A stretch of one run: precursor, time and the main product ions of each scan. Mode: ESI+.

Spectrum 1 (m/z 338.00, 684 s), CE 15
53.0096 <0.55>; 61.9265 <0.81>; 62.0189 <0.55>; 65.8849 <0.61>; 73.0400 <0.58>; 88.9244 <0.61>; 92.0660 <0.57>; 96.9204 <0.90>; 109.1449 <1.00>; 118.9427 <0.57>; 123.0923 <0.58>; 133.9478 <0.97>; 138.0425 <0.58>; 145.1082 <0.58>; 148.1320 <0.59>; 154.1454 <0.61>; 160.1416 <0.61>; 169.0120 <0.57>; 175.0839 <0.94>; 188.0057 <0.87>; 188.0498 <1.00>; 192.9432 <0.65>; 206.1393 <0.94>; 212.8233 <0.74>; 220.0083 <0.58>; 226.9352 <0.74>; 257.1613 <0.61>; 275.7591 <0.71>; 293.1461 <0.61>; 295.1416 <0.58>; 297.8083 <0.68>; 298.8893 <0.58>; 301.0886 <0.61>; 314.8802 <0.94>; 319.3711 <0.58>; 335.1675 <0.94>

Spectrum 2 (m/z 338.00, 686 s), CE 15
52.9303 <0.43>; 55.9328 <0.66>; 56.0365 <0.48>; 67.9286 <0.64>; 74.9200 <0.43>; 99.1293 <0.42>; 99.8553 <0.48>; 111.9411 <0.43>; 122.8960 <0.41>; 122.9140 <0.50>; 130.9286 <0.43>; 138.0925 <1.00>; 148.1028 <0.41>; 163.1371 <0.41>; 167.8441 <0.43>; 172.0530 <0.45>; 181.0206 <0.41>; 184.1984 <0.43>; 186.1086 <0.41>; 195.8227 <0.41>; 199.8953 <0.39>; 201.1245 <0.39>; 204.0322 <0.39>; 232.9361 <0.46>; 232.9438 <0.64>; 233.2870 <0.45>; 246.9258 <0.41>; 251.0802 <0.41>; 257.1574 <0.39>; 266.9180 <0.73>; 278.8123 <0.68>; 280.0970 <0.39>; 297.2138 <0.45>; 301.3432 <0.52>; 307.1268 <0.70>; 327.2105 <0.50>

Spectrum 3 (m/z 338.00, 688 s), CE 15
55.8922 <0.53>; 69.9777 <0.94>; 70.8793 <0.53>; 93.9438 <0.59>; 103.9030 <0.56>; 113.0288 <0.53>; 120.9452 <0.62>; 125.8671 <0.56>; 127.8959 <0.59>; 133.8508 <0.53>; 138.0482 <0.75>; 140.8944 <0.56>; 152.0141 <0.72>; 155.0005 <0.72>; 168.0484 <0.56>; 169.9480 <0.53>; 172.1165 <0.72>; 179.9930 <0.94>; 187.0390 <0.53>; 219.2294 <1.00>; 219.8431 <0.94>; 224.1187 <0.59>; 225.1902 <0.91>; 230.1056 <0.72>; 232.9934 <0.53>; 236.1390 <0.69>; 239.0426 <0.62>; 244.2223 <0.59>; 258.0715 <0.53>; 270.2379 <0.53>; 272.1758 <0.69>; 292.7466 <0.59>; 301.3268 <0.59>; 304.7031 <0.53>; 313.3460 <0.56>; 327.2341 <0.53>

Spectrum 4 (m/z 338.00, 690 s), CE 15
50.0785 <0.52>; 57.0408 <0.52>; 60.9369 <0.67>; 61.0654 <0.58>; 63.0090 <0.53>; 68.0557 <0.52>; 80.9532 <0.52>; 85.9176 <0.52>; 87.8666 <0.58>; 90.0390 <0.52>; 93.0369 <0.52>; 97.9260 <0.55>; 101.1180 <0.58>; 106.8943 <0.58>; 128.0465 <0.52>; 132.8383 <0.52>; 142.8443 <0.54>; 150.0572 <0.52>; 150.0776 <0.52>; 157.9320 <0.58>; 159.1004 <0.58>; 164.1716 <0.52>; 170.0713 <0.52>; 174.1275 <0.57>; 176.0542 <0.52>; 194.1962 <0.91>; 227.8108 <0.58>; 241.9101 <0.82>; 244.1682 <0.91>; 245.1329 <0.55>; 248.8882 <1.00>; 278.7198 <0.70>; 281.2772 <0.54>; 293.9689 <0.88>; 295.1642 <0.55>; 312.7708 <0.88>

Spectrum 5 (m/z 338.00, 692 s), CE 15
57.0488 <0.34>; 61.0175 <0.33>; 65.9500 <0.76>; 68.0019 <0.29>; 71.0145 <0.43>; 89.0850 <0.29>; 89.9001 <0.31>; 98.0538 <0.29>; 108.1288 <0.29>; 109.8973 <0.29>; 117.0719 <0.33>; 119.1144 <0.47>; 126.0614 <0.29>; 131.0435 <0.33>; 131.1390 <0.28>; 133.0517 <0.28>; 171.0300 <0.40>; 175.7982 <0.29>; 179.0691 <0.34>; 184.8723 <0.31>; 186.0331 <0.29>; 188.0184 <0.33>; 192.0397 <0.52>; 196.1286 <0.33>; 207.8341 <0.31>; 209.8808 <0.31>; 212.8262 <0.36>; 215.0759 <0.29>; 221.8990 <0.31>; 234.7340 <0.31>; 256.8245 <0.40>; 274.1897 <0.40>; 276.1221 <0.29>; 297.2103 <1.00>; 320.8063 <0.31>; 320.8138 <0.33>

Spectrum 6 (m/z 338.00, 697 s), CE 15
61.9139 <0.67>; 70.0699 <0.65>; 72.9025 <0.65>; 75.0663 <0.73>; 75.9505 <0.81>; 81.8913 <0.65>; 87.8829 <0.69>; 88.8860 <0.65>; 97.9064 <0.62>; 98.9748 <0.62>; 104.9541 <0.65>; 131.1070 <0.62>; 141.1664 <0.62>; 145.9721 <0.62>; 148.0709 <0.73>; 154.1700 <0.62>; 155.1233 <0.69>; 169.9422 <0.88>; 178.9711 <0.69>; 179.9819 <0.92>; 182.8922 <0.73>; 182.9107 <0.73>; 193.7888 <0.65>; 214.0905 <0.65>; 220.0230 <0.62>; 265.9082 <0.69>; 284.2602 <0.65>; 286.1873 <0.73>; 288.1587 <0.65>; 292.7474 <0.65>; 294.1505 <0.65>; 295.7276 <0.65>; 296.2184 <1.00>; 306.8789 <0.65>; 310.0495 <0.65>; 319.2667 <0.65>

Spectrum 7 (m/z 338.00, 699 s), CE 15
57.9868 <0.53>; 69.0709 <0.38>; 76.0795 <0.38>; 80.9722 <0.44>; 81.0325 <0.40>; 81.9961 <0.64>; 104.9596 <0.67>; 109.8963 <0.68>; 123.9181 <0.38>; 125.9677 <0.42>; 128.9573 <0.40>; 129.9578 <0.40>; 130.0924 <0.76>; 131.8527 <0.38>; 132.9466 <0.38>; 134.0967 <0.44>; 134.9936 <0.62>; 137.1371 <0.42>; 146.8660 <0.42>; 150.1214 <0.67>; 152.1192 <0.38>; 163.8302 <0.38>; 168.0446 <0.42>; 170.0051 <0.64>; 173.1339 <0.47>; 178.8217 <0.71>; 181.8228 <0.64>; 185.2114 <0.53>; 211.0507 <0.42>; 222.1368 <0.40>; 234.0838 <0.47>; 280.2564 <0.64>; 293.0391 <0.64>; 296.8533 <1.00>; 311.9649 <0.42>; 316.2699 <0.40>

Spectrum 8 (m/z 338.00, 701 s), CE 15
53.9551 <0.36>; 68.9330 <0.42>; 69.0923 <0.36>; 78.9388 <0.38>; 85.8947 <0.64>; 97.0996 <0.36>; 98.0504 <0.36>; 98.8589 <0.43>; 98.9057 <0.36>; 111.0504 <0.38>; 114.0281 <0.38>; 118.9057 <0.66>; 124.1217 <0.38>; 126.9812 <0.38>; 130.1313 <0.36>; 131.1430 <0.72>; 137.9372 <0.38>; 161.0271 <0.66>; 163.7971 <0.36>; 168.0823 <0.49>; 168.1119 <0.36>; 175.8042 <0.38>; 179.8354 <0.36>; 182.0340 <1.00>; 186.7821 <0.70>; 212.2704 <0.36>; 220.0635 <0.38>; 220.8716 <0.40>; 235.1597 <0.51>; 247.2517 <0.40>; 248.2525 <0.36>; 276.0786 <0.38>; 302.8767 <0.40>; 307.7990 <0.36>; 329.9472 <0.62>; 331.2713 <0.38>

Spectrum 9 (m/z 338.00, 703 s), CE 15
70.1035 <0.26>; 70.9302 <0.51>; 72.9218 <0.45>; 74.0849 <0.29>; 80.0468 <0.43>; 106.1021 <0.28>; 111.0469 <0.26>; 124.8689 <0.29>; 140.8606 <0.28>; 142.0879 <0.31>; 156.0834 <0.43>; 157.0152 <0.28>; 160.0268 <0.38>; 163.0959 <0.28>; 167.0769 <0.29>; 170.0614 <0.45>; 175.1500 <0.26>; 184.1208 <0.28>; 185.7746 <0.29>; 196.0380 <1.00>; 201.1500 <0.30>; 203.1076 <0.29>; 244.0836 <0.26>; 245.0646 <0.28>; 245.2616 <0.43>; 256.2434 <0.28>; 260.2860 <0.39>; 274.7438 <0.29>; 283.9300 <0.26>; 292.1672 <0.71>; 296.0952 <0.29>; 305.7011 <0.42>; 309.9302 <0.28>; 314.1499 <0.39>; 320.1723 <0.32>; 321.8632 <0.29>

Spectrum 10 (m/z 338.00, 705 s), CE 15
51.0383 <0.45>; 67.9977 <0.45>; 85.0061 <0.54>; 90.9934 <0.47>; 95.0853 <0.50>; 101.0472 <0.50>; 104.9088 <0.92>; 107.9743 <0.47>; 123.0443 <0.45>; 128.9651 <0.45>; 133.1030 <0.61>; 133.1760 <0.45>; 136.0992 <0.47>; 136.9235 <0.55>; 138.9298 <0.60>; 140.0846 <0.47>; 142.8772 <0.84>; 154.9709 <0.52>; 158.1508 <0.82>; 163.1254 <0.45>; 166.9132 <0.50>; 167.0748 <0.45>; 170.0535 <0.53>; 189.8186 <0.74>; 194.2122 <0.76>; 196.0350 <1.00>; 207.2107 <0.47>; 229.1126 <0.45>; 232.7971 <0.47>; 264.2122 <0.47>; 266.3110 <0.47>; 274.1705 <0.47>; 278.7605 <0.45>; 308.0840 <0.50>; 315.9319 <0.55>; 327.3569 <0.47>

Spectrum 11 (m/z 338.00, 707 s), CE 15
59.0357 <0.57>; 62.0189 <0.45>; 69.9821 <0.45>; 71.0896 <0.62>; 77.9044 <0.45>; 85.0955 <0.49>; 100.0278 <0.46>; 101.9397 <0.46>; 109.1261 <0.50>; 117.1293 <0.49>; 119.0882 <1.00>; 121.1480 <0.49>; 122.8914 <0.49>; 126.0081 <0.82>; 127.8264 <0.49>; 135.8965 <0.80>; 145.9229 <0.46>; 159.7977 <0.46>; 169.9002 <0.51>; 171.0288 <0.85>; 172.9137 <0.82>; 172.9945 <0.80>; 176.2118 <0.77>; 180.8002 <0.77>; 180.9854 <0.62>; 181.9589 <0.57>; 190.2209 <0.49>; 196.0706 <0.82>; 215.0874 <0.46>; 226.9720 <0.49>; 234.1492 <0.49>; 251.0943 <0.80>; 278.9370 <0.49>; 293.2377 <0.49>; 314.2738 <0.46>; 331.8483 <0.46>

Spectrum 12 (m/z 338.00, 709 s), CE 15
59.9927 <0.46>; 67.0088 <0.49>; 74.0578 <0.76>; 75.8807 <0.44>; 76.8974 <0.46>; 77.0188 <0.41>; 84.9694 <0.41>; 96.0913 <0.46>; 97.0170 <0.59>; 100.1232 <0.85>; 107.9862 <0.41>; 119.8357 <0.46>; 132.0335 <0.56>; 135.9675 <0.46>; 139.0926 <0.46>; 153.0918 <0.41>; 154.0115 <0.41>; 156.8639 <0.44>; 170.8261 <0.41>; 172.1978 <0.44>; 173.8222 <0.73>; 180.1161 <1.00>; 185.9494 <0.47>; 194.1442 <0.44>; 196.0368 <0.44>; 216.9500 <0.46>; 220.8644 <0.73>; 225.8591 <0.44>; 236.7439 <0.44>; 246.0590 <0.44>; 269.9816 <0.44>; 301.1886 <0.46>; 303.8532 <0.44>; 305.2944 <0.85>; 323.1239 <0.68>; 329.7104 <0.46>

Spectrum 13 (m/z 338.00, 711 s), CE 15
61.9270 <0.53>; 66.0371 <0.52>; 71.0557 <0.53>; 78.0685 <0.59>; 78.1009 <0.53>; 90.9458 <0.66>; 93.1239 <0.50>; 93.9058 <0.50>; 94.0816 <0.56>; 94.8784 <0.50>; 96.0030 <0.50>; 99.9142 <0.50>; 103.8834 <0.50>; 107.0634 <0.50>; 109.1014 <0.68>; 110.9630 <0.50>; 124.9052 <0.62>; 125.9505 <0.56>; 136.1005 <0.56>; 140.0495 <0.53>; 154.8050 <0.56>; 180.9596 <1.00>; 181.2273 <0.53>; 185.0686 <0.53>; 190.9555 <0.94>; 211.8463 <0.56>; 242.2332 <0.53>; 247.0723 <0.53>; 260.7947 <0.53>; 267.2144 <0.62>; 282.9808 <0.59>; 292.1343 <0.56>; 306.1007 <0.72>; 326.1810 <0.56>; 332.7726 <0.56>; 336.3944 <0.56>

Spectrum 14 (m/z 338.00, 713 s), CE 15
53.9044 <0.38>; 61.0478 <0.67>; 61.9122 <0.38>; 62.9119 <0.38>; 62.9628 <0.40>; 63.0784 <0.38>; 66.9803 <0.38>; 91.9503 <0.38>; 92.0802 <0.38>; 93.1041 <0.40>; 93.9398 <0.39>; 99.9033 <0.38>; 104.0751 <0.38>; 104.9280 <0.40>; 108.9285 <0.78>; 115.1163 <0.44>; 117.8744 <0.44>; 148.8495 <0.38>; 151.0497 <0.64>; 160.1408 <1.00>; 172.8095 <0.73>; 180.8810 <0.62>; 194.2173 <0.40>; 212.8610 <0.47>; 220.1300 <0.62>; 236.1424 <0.42>; 237.1445 <0.69>; 244.0905 <0.38>; 253.1080 <0.73>; 256.2994 <0.42>; 261.8009 <0.51>; 281.1930 <0.49>; 305.7224 <0.53>; 311.8500 <0.42>; 317.7236 <0.42>; 326.1060 <0.64>

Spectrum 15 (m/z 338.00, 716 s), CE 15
65.0380 <0.44>; 68.9364 <0.76>; 71.0187 <0.41>; 71.9723 <0.43>; 80.9268 <0.41>; 91.1034 <0.46>; 102.1189 <0.41>; 109.0144 <0.41>; 119.8739 <0.43>; 122.1398 <0.39>; 122.8686 <0.41>; 126.8448 <0.54>; 131.8329 <0.39>; 137.8600 <0.44>; 138.0684 <1.00>; 139.1087 <0.71>; 144.8861 <0.41>; 145.0297 <0.41>; 149.8138 <0.78>; 170.0110 <0.46>; 170.8836 <0.41>; 173.7876 <0.41>; 174.9264 <0.41>; 174.9755 <0.71>; 177.0231 <0.61>; 177.0430 <0.46>; 181.1409 <0.44>; 191.0854 <0.41>; 191.2468 <0.80>; 216.0280 <0.46>; 223.8703 <0.40>; 239.2508 <0.41>; 241.8454 <0.46>; 248.1109 <0.41>; 290.2664 <0.46>; 291.8523 <0.41>

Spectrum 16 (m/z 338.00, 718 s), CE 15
57.8909 <0.53>; 57.9885 <0.53>; 58.0597 <0.47>; 68.9654 <0.47>; 86.1003 <0.47>; 102.9759 <0.49>; 103.0531 <0.47>; 106.9516 <0.50>; 123.9646 <0.47>; 124.9613 <0.47>; 127.1091 <0.47>; 130.9358 <0.83>; 132.9431 <0.64>; 138.0234 <0.50>; 145.8749 <0.53>; 146.9775 <0.58>; 147.8101 <0.61>; 157.1785 <0.50>; 161.8974 <0.81>; 194.0556 <0.50>; 194.7942 <0.56>; 201.0358 <0.50>; 205.7978 <0.53>; 221.9899 <0.89>; 226.0634 <0.83>; 228.8191 <0.50>; 230.0559 <0.78>; 230.1267 <0.50>; 251.8955 <0.58>; 253.2921 <0.53>; 256.8486 <0.50>; 258.8971 <1.00>; 290.7795 <0.56>; 292.8528 <0.64>; 322.2210 <0.53>; 336.2590 <0.56>

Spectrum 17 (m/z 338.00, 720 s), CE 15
66.0108 <0.40>; 73.9868 <0.38>; 76.8985 <0.43>; 84.9351 <0.62>; 87.9134 <0.38>; 89.9918 <0.62>; 100.1142 <0.64>; 129.1541 <0.43>; 132.0551 <0.47>; 137.1689 <0.38>; 139.1826 <0.40>; 165.9713 <0.38>; 166.8158 <0.40>; 168.0459 <0.55>; 178.9118 <0.40>; 181.9773 <0.38>; 187.9779 <0.62>; 202.1408 <0.46>; 202.1479 <0.45>; 202.1550 <0.40>; 207.7958 <0.62>; 218.9653 <0.45>; 220.7704 <0.38>; 225.9830 <0.49>; 241.2178 <0.64>; 246.2962 <0.45>; 246.8038 <0.40>; 247.9143 <0.62>; 256.1165 <0.40>; 279.1035 <0.49>; 279.8434 <1.00>; 291.0368 <0.40>; 298.1147 <0.81>; 312.7128 <0.38>; 330.1300 <0.47>; 332.0112 <0.43>

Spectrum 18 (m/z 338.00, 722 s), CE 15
52.0005 <0.66>; 63.9558 <0.48>; 65.0259 <0.64>; 67.0067 <0.43>; 76.9581 <0.41>; 100.1108 <0.95>; 101.0151 <0.41>; 101.9649 <0.43>; 120.1277 <0.41>; 121.1008 <0.80>; 121.8704 <0.46>; 121.9732 <0.41>; 123.0675 <0.66>; 128.0031 <0.59>; 130.9986 <0.50>; 135.9686 <0.41>; 137.9562 <0.41>; 139.0686 <0.41>; 154.8744 <0.45>; 158.0017 <0.68>; 165.1881 <0.48>; 184.0233 <1.00>; 187.0659 <0.68>; 192.9496 <0.43>; 199.1983 <0.43>; 202.0998 <0.41>; 226.9538 <0.43>; 229.2695 <0.77>; 229.2918 <0.68>; 249.9151 <0.50>; 255.1841 <0.68>; 263.1151 <0.48>; 296.3453 <0.52>; 297.8732 <0.50>; 300.2271 <0.45>; 314.2483 <0.43>

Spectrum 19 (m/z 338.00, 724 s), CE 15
56.0470 <0.58>; 62.8979 <0.54>; 67.0996 <0.53>; 67.9724 <0.57>; 85.0622 <0.81>; 87.8758 <0.50>; 105.1227 <0.83>; 126.8422 <0.53>; 143.0452 <0.56>; 172.9587 <0.53>; 177.9432 <0.75>; 179.7860 <0.86>; 181.9154 <0.53>; 186.9724 <0.53>; 190.2168 <0.53>; 219.0237 <0.53>; 224.9826 <0.50>; 227.8040 <0.56>; 229.8505 <0.50>; 236.8907 <0.64>; 237.8983 <0.53>; 245.8603 <0.81>; 252.8044 <0.58>; 269.2083 <0.89>; 272.3207 <0.53>; 279.8901 <0.81>; 284.7643 <0.83>; 291.2961 <0.86>; 296.0588 <0.56>; 296.3270 <0.86>; 308.7089 <0.64>; 309.8125 <0.64>; 313.1490 <0.54>; 320.2524 <1.00>; 323.4021 <0.53>; 334.8616 <0.86>

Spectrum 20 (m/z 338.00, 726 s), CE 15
64.9698 <0.62>; 68.8929 <0.43>; 71.8968 <0.52>; 80.9229 <0.43>; 89.0689 <0.43>; 95.0461 <0.67>; 102.8858 <0.43>; 110.0741 <1.00>; 115.1007 <0.42>; 117.1320 <0.71>; 120.1592 <0.69>; 127.9522 <0.42>; 129.8305 <0.74>; 145.9768 <0.71>; 161.8573 <0.69>; 165.8727 <0.55>; 165.9459 <0.43>; 172.9957 <0.48>; 178.9971 <0.52>; 180.1605 <0.76>; 181.8918 <0.45>; 191.1748 <0.45>; 206.8770 <0.43>; 210.2351 <0.43>; 214.0164 <0.50>; 220.0490 <0.60>; 222.1885 <0.43>; 238.1243 <0.50>; 247.8909 <0.67>; 284.8359 <0.45>; 291.6933 <0.43>; 291.8575 <0.43>; 307.1480 <0.62>; 314.1891 <0.48>; 321.8908 <0.43>; 333.3863 <0.43>

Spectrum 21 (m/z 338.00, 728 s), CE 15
52.0361 <0.58>; 56.9538 <1.00>; 65.9998 <0.94>; 67.9375 <1.00>; 70.0532 <0.58>; 78.0825 <0.58>; 82.9589 <0.61>; 88.0425 <0.61>; 103.0377 <0.94>; 108.0783 <0.61>; 115.1344 <0.58>; 128.8899 <0.61>; 144.0664 <0.94>; 166.9806 <0.58>; 166.9860 <0.70>; 175.8536 <0.97>; 179.8163 <0.61>; 182.9047 <0.68>; 188.9866 <0.61>; 197.1609 <0.58>; 199.8744 <0.61>; 209.0011 <0.61>; 212.0262 <0.58>; 218.0003 <0.61>; 226.7377 <0.58>; 237.9691 <0.61>; 238.9766 <0.58>; 240.8265 <0.58>; 243.0323 <0.94>; 245.1916 <0.71>; 250.9938 <0.97>; 253.9559 <0.68>; 259.2881 <0.94>; 260.9391 <0.61>; 267.2603 <0.65>; 296.2009 <0.58>

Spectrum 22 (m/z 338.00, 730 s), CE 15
68.9869 <0.40>; 70.0968 <0.42>; 71.0224 <0.76>; 76.9367 <0.45>; 77.9066 <0.40>; 79.0247 <0.40>; 92.9361 <0.69>; 101.9723 <0.40>; 105.0200 <0.69>; 107.0773 <0.45>; 112.1109 <1.00>; 115.0366 <0.45>; 115.0586 <0.47>; 128.0968 <0.69>; 135.0826 <0.79>; 136.1208 <0.41>; 151.0749 <0.55>; 159.1568 <0.69>; 172.9518 <0.60>; 177.8207 <0.43>; 178.0988 <0.48>; 178.9246 <0.74>; 185.0794 <0.40>; 190.1821 <0.98>; 192.8816 <0.40>; 194.1957 <0.40>; 197.0224 <0.48>; 201.2328 <0.52>; 201.2550 <0.40>; 224.0002 <0.57>; 249.7519 <0.76>; 287.7582 <0.45>; 292.8469 <0.52>; 302.8786 <0.79>; 305.7476 <0.55>; 333.8918 <0.50>

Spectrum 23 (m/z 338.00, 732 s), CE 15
53.0036 <0.91>; 66.9617 <0.64>; 85.8697 <0.61>; 85.8843 <0.58>; 87.0651 <0.64>; 89.8709 <0.58>; 96.0511 <0.94>; 102.8620 <0.64>; 114.8907 <0.68>; 125.0723 <0.55>; 130.1606 <0.71>; 132.0946 <0.61>; 133.0756 <0.57>; 137.0851 <0.55>; 142.1447 <0.58>; 146.1255 <0.61>; 147.8931 <0.68>; 151.9138 <0.61>; 154.9978 <0.58>; 164.0200 <0.82>; 170.9808 <0.58>; 180.1540 <0.58>; 186.9759 <0.55>; 199.1733 <0.58>; 207.0174 <0.58>; 211.9721 <0.55>; 218.8284 <0.58>; 228.1012 <0.71>; 248.2688 <0.58>; 251.2653 <0.55>; 270.1800 <0.58>; 280.1528 <0.64>; 289.3258 <1.00>; 297.9751 <0.55>; 320.2025 <0.74>; 321.3108 <0.64>

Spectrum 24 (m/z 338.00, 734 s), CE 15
62.0514 <0.34>; 62.8890 <0.37>; 68.0249 <0.40>; 77.0540 <0.33>; 79.0540 <1.00>; 85.9613 <0.33>; 87.9761 <0.58>; 99.0416 <0.44>; 116.1249 <0.33>; 127.8410 <0.33>; 131.0406 <0.33>; 134.9979 <0.33>; 137.1083 <0.63>; 148.0677 <0.37>; 150.9138 <0.49>; 177.0989 <0.37>; 178.0062 <0.35>; 184.1270 <0.33>; 184.9048 <0.33>; 186.8176 <0.35>; 195.1379 <0.33>; 196.9027 <0.37>; 199.8987 <0.33>; 213.1527 <0.35>; 223.8805 <0.45>; 225.2712 <0.35>; 238.7449 <0.37>; 239.8507 <0.41>; 248.2836 <0.39>; 266.7167 <0.37>; 285.2001 <0.35>; 287.7092 <0.45>; 296.3138 <0.35>; 298.8875 <0.35>; 306.0075 <0.41>; 328.3587 <0.35>

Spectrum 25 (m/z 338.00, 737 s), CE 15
58.0249 <0.61>; 60.9922 <0.56>; 71.1046 <0.58>; 72.0984 <0.61>; 73.9245 <0.54>; 109.0996 <0.54>; 112.9656 <0.58>; 115.0349 <0.66>; 128.9557 <0.54>; 130.1597 <0.58>; 131.0738 <0.58>; 134.0383 <0.96>; 135.9475 <0.57>; 141.0658 <0.67>; 161.0324 <1.00>; 165.0852 <0.61>; 167.9288 <0.61>; 188.8397 <0.61>; 200.1622 <0.60>; 204.8323 <0.61>; 207.0491 <0.77>; 215.8316 <0.86>; 223.1334 <0.64>; 245.2211 <0.61>; 246.1461 <0.67>; 268.0995 <0.64>; 274.8452 <0.96>; 278.1450 <0.61>; 286.3596 <0.58>; 296.1749 <0.58>; 310.9751 <0.58>; 317.8018 <0.93>; 318.6939 <0.58>; 320.8215 <0.61>; 322.1665 <0.61>; 332.9432 <0.64>

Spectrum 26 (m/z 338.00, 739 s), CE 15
56.9646 <0.47>; 58.9410 <0.49>; 62.0202 <0.46>; 67.0927 <0.49>; 74.9870 <0.53>; 85.9290 <0.49>; 88.0673 <0.47>; 92.8782 <0.44>; 99.8744 <0.47>; 103.9457 <0.47>; 112.8558 <0.53>; 122.0117 <0.69>; 132.1018 <0.47>; 141.8175 <0.64>; 159.8234 <0.47>; 170.0020 <0.72>; 175.0422 <0.47>; 177.7801 <0.50>; 177.9779 <0.53>; 183.8051 <0.58>; 187.9788 <0.50>; 193.0981 <0.50>; 200.1357 <0.56>; 221.1217 <0.50>; 224.1413 <0.47>; 224.8460 <0.47>; 255.1219 <0.56>; 264.9267 <0.56>; 268.1326 <0.83>; 279.1773 <0.47>; 282.9710 <0.56>; 285.0151 <0.64>; 317.0087 <0.57>; 320.1436 <1.00>; 321.1627 <0.56>; 330.9364 <0.47>

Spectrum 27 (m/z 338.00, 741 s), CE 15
50.0225 <0.40>; 64.9137 <0.37>; 65.9785 <0.37>; 67.9800 <0.37>; 72.9418 <0.40>; 89.9303 <0.40>; 92.0742 <0.46>; 96.0967 <0.37>; 97.9816 <0.37>; 98.9878 <0.37>; 99.0830 <0.44>; 99.8813 <0.37>; 110.0844 <0.63>; 121.8633 <0.72>; 133.1689 <0.42>; 139.9259 <0.37>; 142.0414 <0.40>; 154.1232 <0.42>; 162.8219 <0.39>; 165.2148 <0.42>; 178.1052 <0.37>; 193.1060 <0.40>; 212.1205 <0.49>; 214.7764 <0.42>; 235.1253 <0.44>; 241.1687 <0.44>; 248.2938 <0.40>; 251.3136 <0.42>; 268.0479 <0.40>; 282.1482 <1.00>; 293.0719 <0.67>; 297.1019 <0.40>; 305.9821 <0.40>; 308.7024 <0.40>; 332.7667 <0.42>; 333.2311 <0.53>

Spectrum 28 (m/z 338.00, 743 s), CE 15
51.9818 <0.49>; 55.0574 <0.46>; 57.9819 <0.46>; 58.0821 <0.44>; 59.9906 <0.44>; 70.0662 <0.44>; 72.8995 <0.74>; 73.0630 <0.51>; 75.9116 <0.49>; 76.0444 <0.67>; 76.9601 <0.46>; 80.0795 <0.44>; 80.0936 <0.50>; 85.8920 <0.44>; 95.0039 <0.45>; 101.9336 <0.49>; 119.8717 <0.56>; 124.0300 <0.46>; 125.0682 <0.46>; 138.8850 <0.44>; 140.1247 <0.49>; 156.9875 <0.72>; 187.1002 <0.62>; 189.7725 <0.44>; 191.2457 <0.44>; 216.1323 <0.44>; 239.8702 <0.46>; 246.0611 <0.46>; 256.8242 <0.82>; 266.7746 <0.49>; 267.1214 <0.56>; 283.2564 <0.46>; 292.2589 <0.46>; 304.2314 <1.00>; 313.8273 <0.46>; 322.2758 <0.77>

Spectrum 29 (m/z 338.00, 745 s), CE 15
69.0674 <0.54>; 69.9320 <0.49>; 80.8704 <0.49>; 85.8845 <0.50>; 86.8940 <0.51>; 87.8800 <0.49>; 96.0933 <0.54>; 97.9859 <0.51>; 110.9953 <0.69>; 114.1281 <0.49>; 122.1291 <0.51>; 128.1301 <0.54>; 132.8656 <0.51>; 145.0520 <0.49>; 169.1693 <0.51>; 178.9155 <0.83>; 180.9735 <0.51>; 184.9080 <0.51>; 186.1996 <1.00>; 203.8675 <0.60>; 223.2032 <0.57>; 225.0879 <0.77>; 228.1344 <0.51>; 249.1873 <0.86>; 258.1291 <0.51>; 268.1007 <0.51>; 272.2408 <0.51>; 277.7047 <0.83>; 282.8503 <0.66>; 296.2069 <0.51>; 296.2424 <0.54>; 300.8140 <0.86>; 303.2874 <0.54>; 317.0593 <0.86>; 320.7396 <0.54>; 322.9155 <0.51>

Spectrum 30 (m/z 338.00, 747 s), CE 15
70.9406 <0.58>; 76.1111 <0.94>; 77.1027 <0.97>; 89.9233 <0.55>; 90.9703 <0.65>; 92.9867 <0.58>; 94.0982 <0.55>; 120.9844 <0.68>; 127.8572 <0.96>; 127.9747 <0.64>; 135.8991 <0.57>; 138.1436 <0.61>; 157.8270 <0.61>; 173.8846 <0.55>; 176.1955 <0.61>; 181.8184 <0.57>; 184.0995 <0.65>; 191.8197 <0.58>; 212.7623 <0.55>; 215.2363 <0.61>; 227.1055 <0.58>; 232.2720 <0.55>; 252.0138 <0.58>; 252.8194 <0.58>; 277.7321 <1.00>; 278.0174 <0.65>; 283.0432 <0.58>; 290.2411 <0.58>; 292.0204 <0.58>; 302.8734 <0.58>; 306.7811 <0.61>; 315.2904 <0.74>; 316.3710 <0.63>; 318.3572 <0.61>; 333.8070 <0.97>; 334.3212 <0.65>

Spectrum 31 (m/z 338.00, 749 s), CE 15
63.9880 <0.85>; 65.0920 <0.64>; 68.9177 <0.52>; 68.9496 <0.66>; 69.0586 <0.52>; 70.9656 <0.63>; 75.0695 <0.52>; 87.1141 <0.52>; 101.0182 <1.00>; 102.1218 <0.53>; 104.8497 <0.91>; 119.0501 <0.63>; 121.0108 <0.70>; 132.0196 <0.94>; 135.8240 <0.93>; 136.0733 <1.00>; 137.9243 <0.55>; 138.9040 <0.67>; 157.9616 <0.55>; 170.1527 <0.82>; 170.8182 <0.64>; 180.9159 <0.55>; 184.8535 <0.55>; 190.0128 <0.79>; 197.1339 <0.85>; 198.1488 <0.55>; 205.1583 <0.54>; 239.1876 <0.70>; 254.0507 <0.58>; 258.1326 <0.55>; 273.7337 <0.61>; 300.6829 <0.79>; 302.1095 <0.55>; 324.7035 <0.64>; 324.9958 <0.58>; 334.9008 <0.55>

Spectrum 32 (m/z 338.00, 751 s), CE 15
54.9132 <0.60>; 63.9825 <1.00>; 66.0833 <0.83>; 67.9273 <0.97>; 69.0560 <0.67>; 110.9112 <0.97>; 114.0397 <0.60>; 119.0651 <0.60>; 129.1322 <0.68>; 130.8456 <0.69>; 131.9514 <0.66>; 131.9555 <0.84>; 132.9710 <0.67>; 138.8628 <0.69>; 138.8740 <0.97>; 159.8364 <0.83>; 162.9076 <0.69>; 166.1142 <0.70>; 185.9135 <0.61>; 186.0938 <0.67>; 215.1086 <0.77>; 216.9246 <0.60>; 218.7944 <0.60>; 221.0210 <0.63>; 229.2799 <0.63>; 235.1077 <0.87>; 237.0584 <0.90>; 247.2796 <0.67>; 268.9047 <0.97>; 277.0636 <0.67>; 278.8521 <0.67>; 286.9133 <0.63>; 297.1557 <0.77>; 303.0752 <0.60>; 310.7756 <0.70>; 321.2485 <0.60>

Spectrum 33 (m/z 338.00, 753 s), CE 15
61.9763 <0.41>; 67.8899 <0.37>; 68.0395 <0.38>; 72.9491 <0.65>; 72.9608 <0.41>; 77.8902 <0.37>; 100.9110 <0.63>; 103.0421 <0.41>; 106.1156 <0.47>; 107.9368 <0.39>; 108.9017 <0.72>; 111.1241 <0.41>; 117.8744 <0.37>; 123.0180 <0.37>; 128.9308 <0.39>; 129.0852 <0.41>; 142.9507 <0.63>; 143.0188 <0.37>; 146.9083 <0.37>; 151.0574 <0.41>; 152.9803 <0.54>; 169.1092 <0.37>; 179.0341 <0.67>; 181.9639 <0.39>; 184.1835 <0.57>; 192.9204 <0.43>; 192.9751 <0.39>; 193.1406 <0.52>; 212.0310 <0.37>; 216.0606 <0.61>; 219.8808 <0.46>; 226.7567 <0.39>; 235.8707 <0.41>; 290.1686 <1.00>; 291.8013 <0.37>; 318.9892 <0.41>

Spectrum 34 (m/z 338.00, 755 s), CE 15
51.0338 <0.60>; 55.9532 <0.66>; 64.9384 <0.49>; 68.0935 <1.00>; 72.0357 <0.80>; 73.0582 <0.70>; 86.8806 <0.54>; 98.9292 <0.80>; 105.0090 <0.60>; 112.0985 <0.51>; 117.0908 <0.57>; 117.9604 <0.74>; 119.9017 <0.83>; 127.9278 <0.49>; 128.1008 <0.51>; 143.0840 <0.54>; 163.1429 <0.66>; 170.8372 <0.51>; 171.7982 <0.86>; 186.1493 <0.54>; 190.1086 <0.49>; 191.8186 <0.54>; 197.2308 <0.49>; 199.7615 <0.86>; 201.8163 <0.49>; 205.0994 <0.49>; 213.8134 <0.51>; 241.1981 <0.49>; 258.0342 <0.51>; 279.1591 <0.51>; 281.2567 <0.51>; 283.0244 <0.69>; 292.1044 <0.51>; 299.0704 <0.69>; 328.6746 <0.86>; 332.2588 <0.54>

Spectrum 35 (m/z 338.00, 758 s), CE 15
60.9120 <0.43>; 64.0156 <0.85>; 84.9217 <0.35>; 92.0335 <1.00>; 93.0829 <0.37>; 100.8557 <0.33>; 100.9984 <0.38>; 106.9162 <0.37>; 109.0991 <0.42>; 132.1338 <0.33>; 146.8257 <0.33>; 146.8421 <0.37>; 155.9382 <0.33>; 171.9334 <0.33>; 176.9746 <0.50>; 178.1562 <0.33>; 190.1815 <0.40>; 198.0713 <0.37>; 205.9353 <0.35>; 207.0190 <0.58>; 212.2398 <0.37>; 213.0524 <0.35>; 217.1772 <0.37>; 224.9799 <0.46>; 226.7953 <0.33>; 228.0346 <0.33>; 241.2334 <0.37>; 255.8271 <0.33>; 262.8910 <0.33>; 268.1404 <0.37>; 270.2350 <0.46>; 277.8571 <0.33>; 293.9818 <0.40>; 299.6823 <0.33>; 319.8681 <0.33>; 323.6598 <0.50>

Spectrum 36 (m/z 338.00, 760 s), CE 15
69.0164 <0.58>; 69.9144 <0.52>; 70.9010 <0.64>; 71.0185 <0.58>; 80.9883 <0.52>; 81.9247 <0.91>; 91.0834 <0.85>; 98.9753 <0.52>; 102.9184 <0.52>; 109.1074 <0.55>; 119.8473 <0.52>; 120.0459 <0.52>; 121.9272 <0.61>; 127.8643 <0.91>; 130.0734 <0.58>; 133.9758 <1.00>; 171.0611 <0.73>; 177.0419 <0.52>; 179.0833 <0.55>; 187.8259 <0.55>; 195.1408 <0.88>; 200.0009 <0.54>; 212.0721 <0.55>; 214.2568 <0.58>; 222.1628 <0.54>; 224.8689 <0.52>; 234.0296 <0.85>; 235.7597 <0.52>; 236.7270 <0.79>; 256.2701 <0.55>; 270.1420 <0.55>; 273.8388 <0.53>; 280.9672 <0.55>; 290.2879 <1.00>; 292.2109 <0.55>; 332.2823 <0.58>

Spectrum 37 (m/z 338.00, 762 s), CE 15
65.9271 <0.51>; 67.9403 <0.48>; 70.0607 <0.48>; 70.9979 <0.54>; 72.9013 <0.49>; 75.0554 <0.49>; 81.0725 <0.78>; 83.8769 <0.70>; 84.9653 <0.48>; 86.9367 <0.48>; 89.9042 <0.46>; 93.0289 <0.49>; 97.0685 <0.53>; 97.9211 <0.54>; 105.0826 <0.54>; 105.8456 <0.46>; 110.1196 <0.48>; 119.0524 <0.65>; 122.0808 <0.46>; 122.9338 <0.49>; 123.0879 <0.46>; 130.8487 <0.48>; 130.8663 <0.48>; 153.9510 <0.89>; 160.1735 <0.49>; 164.2079 <0.48>; 173.0826 <1.00>; 178.1019 <0.49>; 187.0056 <0.51>; 224.1086 <0.49>; 273.8352 <0.76>; 290.1727 <0.51>; 308.7860 <0.49>; 320.3364 <0.49>; 321.7344 <0.51>; 336.0099 <0.46>

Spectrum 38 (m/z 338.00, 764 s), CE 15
57.9652 <0.51>; 70.0000 <0.46>; 75.0036 <0.51>; 75.8844 <0.48>; 76.9797 <0.46>; 84.1185 <0.51>; 88.0666 <0.49>; 89.9555 <0.46>; 93.1076 <0.49>; 106.0417 <0.51>; 107.0232 <0.84>; 109.8812 <0.49>; 121.1104 <0.49>; 123.9497 <0.57>; 128.0984 <0.48>; 148.9123 <0.54>; 155.1174 <0.62>; 164.0277 <0.54>; 181.0529 <0.54>; 185.0561 <0.51>; 190.8027 <0.49>; 202.0958 <0.65>; 203.1827 <0.68>; 204.9121 <0.49>; 206.0741 <0.81>; 240.2303 <1.00>; 248.2589 <0.57>; 250.2946 <0.54>; 253.9918 <0.51>; 264.9738 <0.49>; 268.8993 <0.84>; 280.3012 <0.81>; 295.0133 <0.51>; 298.9458 <0.49>; 312.3597 <0.78>; 328.8382 <0.54>

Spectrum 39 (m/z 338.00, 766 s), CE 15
52.0042 <0.56>; 56.0727 <0.62>; 66.9333 <0.78>; 75.8902 <0.62>; 76.0797 <0.56>; 78.9338 <0.57>; 84.9751 <0.94>; 99.9557 <0.59>; 112.0722 <1.00>; 113.9127 <0.75>; 125.0910 <0.62>; 166.9216 <0.62>; 181.8360 <0.56>; 181.8743 <0.56>; 188.9157 <0.91>; 201.8998 <0.56>; 213.8667 <0.56>; 216.0820 <0.97>; 223.9523 <0.62>; 224.0398 <0.60>; 230.9024 <0.59>; 231.1603 <0.62>; 245.3042 <0.62>; 270.0569 <0.91>; 273.8396 <0.59>; 283.1571 <0.59>; 283.2521 <0.59>; 290.9066 <0.66>; 296.3184 <0.59>; 311.0814 <0.97>; 311.9236 <0.62>; 312.8809 <0.91>; 315.3647 <0.75>; 317.3449 <0.59>; 329.2300 <0.59>; 330.8806 <0.75>

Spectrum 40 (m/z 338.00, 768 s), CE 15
71.9965 <0.37>; 73.0777 <0.34>; 73.8915 <0.31>; 101.1391 <0.33>; 103.9011 <0.31>; 107.1161 <0.33>; 113.9573 <0.35>; 116.8503 <0.37>; 122.9212 <0.81>; 126.8621 <0.33>; 127.1041 <0.56>; 132.0686 <0.35>; 141.8342 <0.33>; 142.9780 <0.44>; 150.9859 <0.41>; 154.1101 <0.31>; 155.0286 <0.31>; 157.9925 <1.00>; 165.9916 <0.54>; 180.8913 <0.33>; 181.1007 <0.31>; 192.9863 <0.56>; 205.0587 <0.37>; 213.7707 <0.35>; 217.0209 <0.52>; 218.8235 <0.33>; 220.7448 <0.39>; 235.1137 <0.31>; 236.0584 <0.41>; 254.0591 <0.33>; 254.2916 <0.35>; 261.7257 <0.31>; 290.3065 <0.37>; 291.0072 <0.59>; 309.2009 <0.33>; 330.7027 <0.35>

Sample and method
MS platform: Waters SYNAPT G2-S
